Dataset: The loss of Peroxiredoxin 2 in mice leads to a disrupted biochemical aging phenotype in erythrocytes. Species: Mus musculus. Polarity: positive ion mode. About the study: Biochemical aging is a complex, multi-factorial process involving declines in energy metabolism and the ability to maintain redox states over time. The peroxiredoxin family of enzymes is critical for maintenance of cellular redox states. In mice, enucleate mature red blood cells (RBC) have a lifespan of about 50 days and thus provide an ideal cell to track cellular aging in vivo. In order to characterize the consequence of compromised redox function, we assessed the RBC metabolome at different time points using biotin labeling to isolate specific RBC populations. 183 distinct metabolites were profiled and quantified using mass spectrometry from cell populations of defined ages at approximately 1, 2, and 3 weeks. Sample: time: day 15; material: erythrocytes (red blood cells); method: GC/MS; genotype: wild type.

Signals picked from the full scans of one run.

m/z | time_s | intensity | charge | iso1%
113.0 | 285 | 2.8e6 | 1 | 11
59.1 | 285 | 2.6e6 | - | -
55.1 | 285 | 2.3e6 | - | -
54.1 | 285 | 1.8e6 | - | -
143.1 | 285 | 1.6e6 | 1 | 19
196.7 | 285 | 1.5e6 | - | -
83.3 | 285 | 1.5e6 | - | -
63.1 | 285 | 1.4e6 | - | -
99.1 | 285 | 1.3e6 | - | -
270.2 | 285 | 1.2e6 | 1 | 20
119.4 | 285 | 1.2e6 | - | -
100.0 | 285 | 1.1e6 | - | -
149.1 | 285 | 9.9e5 | 1 | 5
195.7 | 285 | 9.0e5 | - | -
107.0 | 285 | 8.4e5 | - | -
126.4 | 285 | 7.6e5 | - | -
125.9 | 285 | 6.5e5 | - | -
97.1 | 285 | 6.3e5 | - | -
104.0 | 285 | 5.8e5 | - | -
269.2 | 285 | 5.7e5 | - | -
81.0 | 285 | 5.7e5 | - | -
61.1 | 285 | 4.7e5 | - | -
53.1 | 285 | 4.1e5 | - | -
241.2 | 285 | 4.0e5 | 1 | 20
135.1 | 285 | 3.9e5 | - | -
60.1 | 285 | 3.8e5 | - | -
51.0 | 285 | 3.7e5 | - | -
64.0 | 285 | 3.4e5 | - | -
90.0 | 285 | 3.3e5 | - | -
196.0 | 285 | 9.4e5 | - | -
68.1 | 285 | 8.7e5 | - | -
82.9 | 285 | 6.6e5 | - | -
50.3 | 285 | 5.7e5 | - | -
118.8 | 285 | 5.2e5 | - | -
82.1 | 285 | 3.9e5 | - | -
115.2 | 286 | 5.5e5 | - | -
116.1 | 286 | 7.8e6 | 1 | 11
147.1 | 286 | 1.8e6 | - | -
190.2 | 286 | 4.2e5 | - | -
170.1 | 287 | 4.5e5 | 1 | 13
91.1 | 292 | 3.7e5 | - | -
75.0 | 292 | 1.8e6 | 1 | 11
67.1 | 292 | 1.5e6 | 1 | 10
55.1 | 292 | 1.3e6 | - | -
82.1 | 292 | 1.2e6 | - | -
81.1 | 292 | 9.9e5 | - | -
59.1 | 292 | 6.4e5 | - | -
83.1 | 292 | 4.9e5 | 1 | 11
54.1 | 292 | 3.8e5 | - | -
89.1 | 292 | 3.4e5 | - | -
188.2 | 293 | 3.9e5 | - | -
72.2 | 293 | 3.7e5 | - | -
73.0 | 294 | 3.1e6 | 1 | 11
143.1 | 294 | 2.5e6 | 1 | 13
70.1 | 294 | 4.6e5 | - | -
195.2 | 294 | 6.4e5 | 1 | 11
102.1 | 295 | 1.9e6 | 1 | 14
147.1 | 295 | 1.4e6 | - | -
188.2 | 301 | 6.8e5 | 1 | 14
130.1 | 301 | 6.2e5 | - | -
72.0 | 301 | 4.2e5 | - | -
174.2 | 301 | 3.7e5 | 1 | 11
73.0 | 302 | 3.0e6 | 1 | 10
267.1 | 302 | 1.3e6 | 1 | 30
355.1 | 302 | 1.1e6 | 1 | 38
116.2 | 305 | 3.8e5 | - | -
158.2 | 305 | 9.5e5 | 1 | 16
86.1 | 306 | 1.4e6 | 1 | 7
72.0 | 307 | 4.0e5 | - | -
191.2 | 308 | 5.5e5 | - | -
73.0 | 314 | 1.8e6 | - | -
72.2 | 317 | 4.0e5 | - | -
84.2 | 318 | 3.4e5 | - | -
91.1 | 320 | 3.4e6 | - | -
92.1 | 320 | 2.1e6 | 1 | 8
148.1 | 320 | 1.2e6 | 1 | 16
90.1 | 320 | 3.4e5 | - | -
241.2 | 324 | 3.9e5 | 1 | 19
73.0 | 325 | 7.4e6 | 1 | 10
221.1 | 325 | 3.2e6 | 1 | 22
225.1 | 325 | 1.1e6 | - | -
147.1 | 325 | 1.1e6 | - | -
207.1 | 325 | 1.0e6 | 1 | 21
336.2 | 325 | 9.0e5 | 1 | 32
248.0 | 326 | 9.3e5 | 1 | 25
72.2 | 326 | 7.8e5 | - | -
151.1 | 326 | 5.7e5 | 1 | 11
126.2 | 327 | 5.7e5 | 1 | 12
58.1 | 328 | 3.3e5 | - | -
221.1 | 334 | 5.2e6 | 1 | 24
225.1 | 334 | 2.8e6 | 1 | 22
207.1 | 334 | 1.0e6 | - | -
224.1 | 334 | 5.7e5 | - | -
220.2 | 334 | 4.9e5 | - | -
191.1 | 334 | 4.5e5 | - | -
76.6 | 334 | 4.1e5 | - | -
209.1 | 334 | 3.7e5 | - | -
189.2 | 334 | 3.4e5 | - | -
73.0 | 334 | 8.5e6 | 1 | 9
248.1 | 334 | 1.5e6 | 1 | 25
77.1 | 334 | 8.6e5 | 1 | 8
72.2 | 334 | 7.8e5 | - | -
205.2 | 334 | 6.8e5 | - | -
100.1 | 334 | 4.6e5 | 1 | 14
168.1 | 334 | 4.4e5 | 1 | 16
198.1 | 337 | 1.2e6 | 1 | 12
147.1 | 338 | 3.6e6 | 1 | 16
77.0 | 338 | 6.2e5 | - | -
73.0 | 338 | 7.0e6 | 1 | 9
151.1 | 338 | 8.6e5 | 1 | 18
103.0 | 338 | 8.1e5 | 1 | 16
192.1 | 338 | 7.6e5 | - | -
174.2 | 338 | 7.2e5 | - | -
72.0 | 338 | 7.1e5 | - | -
145.9 | 338 | 4.2e5 | - | -
133.0 | 338 | 3.7e5 | 1 | 16
281.1 | 339 | 6.7e5 | 1 | 22
100.2 | 342 | 4.8e5 | 1 | 15
211.1 | 348 | 8.8e5 | 1 | 14
174.2 | 349 | 2.4e6 | 1 | 11
73.0 | 349 | 1.8e6 | 1 | 12
147.1 | 359 | 1.8e6 | 1 | 16
146.1 | 359 | 4.1e5 | - | -
189.2 | 360 | 9.7e5 | 1 | 18
171.1 | 360 | 3.9e5 | - | -
100.1 | 368 | 1.2e6 | 1 | 9
170.2 | 369 | 7.4e5 | 1 | 14
297.9 | 372 | 1.4e7 | - | -
313.2 | 372 | 2.3e6 | - | -
295.9 | 372 | 1.8e6 | - | -
130.7 | 372 | 9.7e5 | - | -
224.2 | 372 | 3.6e5 | - | -
311.2 | 372 | 3.4e5 | - | -
299.1 | 372 | 1.7e8 | 1 | 24
73.0 | 372 | 6.0e7 | 1 | 8
314.1 | 372 | 2.1e7 | 1 | 23
133.0 | 372 | 1.1e7 | 1 | 15
283.1 | 372 | 9.9e6 | 1 | 23
207.1 | 372 | 8.7e6 | 1 | 26
211.0 | 372 | 8.2e6 | 1 | 15
193.1 | 372 | 6.4e6 | 1 | 18
191.1 | 372 | 6.2e6 | 1 | 23
147.1 | 372 | 6.1e6 | 1 | 19
297.2 | 372 | 5.8e6 | - | -
225.1 | 372 | 4.4e6 | 1 | 18
91.1 | 372 | 3.8e6 | - | -
296.2 | 372 | 3.4e6 | - | -
92.1 | 372 | 3.0e6 | 1 | 12
131.1 | 372 | 2.4e6 | - | -
59.1 | 372 | 2.1e6 | - | -
115.0 | 372 | 2.0e6 | - | -
205.1 | 372 | 2.0e6 | - | -
119.0 | 372 | 1.7e6 | - | -
189.1 | 372 | 1.6e6 | - | -
181.0 | 372 | 1.6e6 | 1 | 18
77.0 | 372 | 1.6e6 | - | -
71.1 | 372 | 1.4e6 | - | -
295.2 | 372 | 1.3e6 | - | -
137.0 | 372 | 1.3e6 | 1 | 9
294.5 | 372 | 1.3e6 | - | -
103.0 | 372 | 1.2e6 | - | -
117.0 | 372 | 1.2e6 | - | -
121.0 | 372 | 1.1e6 | 1 | 13
221.1 | 372 | 1.1e6 | - | -
210.1 | 372 | 1.1e6 | - | -
190.0 | 372 | 1.0e6 | - | -
162.2 | 372 | 1.0e6 | - | -
269.1 | 372 | 9.7e5 | 1 | 32
151.0 | 372 | 9.6e5 | 1 | 12
105.0 | 372 | 9.2e5 | - | -
165.0 | 372 | 8.2e5 | - | -
179.0 | 372 | 8.0e5 | - | -
294.0 | 372 | 7.9e5 | - | -
282.1 | 372 | 7.6e5 | - | -
311.9 | 372 | 7.3e5 | - | -
177.0 | 372 | 7.2e5 | - | -
281.4 | 372 | 6.5e5 | - | -
58.1 | 372 | 6.4e5 | - | -
267.1 | 372 | 6.2e5 | - | -
61.1 | 372 | 5.9e5 | - | -
188.4 | 372 | 5.5e5 | - | -
182.9 | 372 | 5.4e5 | - | -
167.0 | 372 | 5.2e5 | 1 | 18
253.1 | 372 | 5.0e5 | - | -
57.1 | 372 | 4.9e5 | - | -
163.1 | 372 | 4.7e5 | - | -
70.1 | 372 | 4.6e5 | - | -
116.1 | 372 | 4.4e5 | - | -
145.1 | 372 | 4.3e5 | - | -
89.1 | 372 | 4.2e5 | - | -
120.1 | 372 | 4.2e5 | - | -
293.1 | 372 | 4.2e5 | - | -
222.1 | 372 | 4.0e5 | - | -
223.2 | 372 | 4.0e5 | - | -
255.1 | 372 | 3.9e5 | 1 | 21
104.0 | 372 | 3.8e5 | - | -
78.1 | 372 | 3.7e5 | - | -
118.0 | 372 | 3.7e5 | - | -
123.0 | 372 | 3.7e5 | 1 | 16
55.1 | 372 | 3.7e5 | - | -
